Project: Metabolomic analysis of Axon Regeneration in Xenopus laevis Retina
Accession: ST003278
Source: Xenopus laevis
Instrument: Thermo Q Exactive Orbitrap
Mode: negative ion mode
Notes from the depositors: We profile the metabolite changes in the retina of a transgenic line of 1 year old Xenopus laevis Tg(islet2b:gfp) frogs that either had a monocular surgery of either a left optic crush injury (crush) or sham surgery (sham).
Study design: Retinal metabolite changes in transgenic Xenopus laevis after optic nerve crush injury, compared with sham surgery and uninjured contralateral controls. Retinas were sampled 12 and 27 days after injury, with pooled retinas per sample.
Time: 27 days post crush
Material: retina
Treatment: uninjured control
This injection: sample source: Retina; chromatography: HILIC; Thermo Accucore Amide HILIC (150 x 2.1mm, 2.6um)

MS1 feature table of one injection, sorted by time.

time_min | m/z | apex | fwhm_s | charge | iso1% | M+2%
2.73 | 87.7143 | 6.9e3 | 8 | - | - | -
2.75 | 82.9529 | 2.2e5 | 7 | - | - | -
2.75 | 105.0182 | 3.3e4 | 4 | - | - | -
2.75 | 311.1689 | 1.7e4 | 4 | - | - | -
2.75 | 87.7107 | 6.6e3 | 6 | - | - | -
2.75 | 87.7181 | 6.6e3 | 7 | - | - | -
2.75 | 87.7128 | 6.2e3 | 16 | - | - | -
2.75 | 315.1160 | 6.0e3 | 8 | - | - | -
2.80 | 84.9499 | 5.3e4 | 4 | - | - | -
2.82 | 82.9706 | 1.5e5 | 8 | - | - | -
2.82 | 162.9816 | 8.4e4 | 18 | - | - | -
2.82 | 156.0558 | 4.6e4 | 7 | - | - | -
2.86 | 84.9500 | 1.5e5 | 5 | - | - | -
2.86 | 193.8151 | 8.3e4 | 7 | - | - | -
2.86 | 105.0182 | 5.6e4 | 7 | - | - | -
2.86 | 172.1472 | 1.2e4 | 5 | - | - | -
2.86 | 166.9150 | 6.3e3 | 12 | - | - | -
2.87 | 162.8383 | 2.2e5 | 7 | - | - | -
2.87 | 82.9524 | 5.7e3 | 6 | - | - | -
2.91 | 112.9866 | 1.1e4 | 4 | - | - | -
2.96 | 164.8355 | 2.2e5 | 5 | - | - | -
2.96 | 187.8604 | 1.2e5 | 5 | - | - | -
2.96 | 137.0081 | 6.3e4 | 4 | - | - | -
2.96 | 339.2004 | 1.4e4 | 9 | - | - | -
2.96 | 81.9770 | 1.1e4 | 7 | - | - | -
2.96 | 159.0655 | 9.0e3 | 5 | - | - | -
3.00 | 188.8971 | 4.3e4 | 6 | - | - | -
3.00 | 190.8942 | 2.7e4 | 5 | - | - | -
3.00 | 172.0762 | 2.1e4 | 6 | - | - | -
3.00 | 166.9150 | 2.0e4 | 5 | - | - | -
3.00 | 168.9119 | 1.4e4 | 10 | - | - | -
3.00 | 167.8362 | 8.6e3 | 7 | - | - | -
3.00 | 172.0569 | 7.6e3 | 9 | - | - | -
3.00 | 288.0885 | 6.9e3 | 6 | - | - | -
3.03 | 82.9707 | 1.7e5 | 9 | - | - | -
3.03 | 381.1607 | 1.2e5 | 6 | 1 | 22 | -
3.03 | 189.8575 | 1.2e5 | 8 | - | - | -
3.03 | 135.9701 | 7.7e4 | 6 | - | - | -
3.03 | 138.8593 | 7.5e4 | 8 | - | - | -
3.03 | 159.8686 | 5.9e4 | 7 | - | - | -
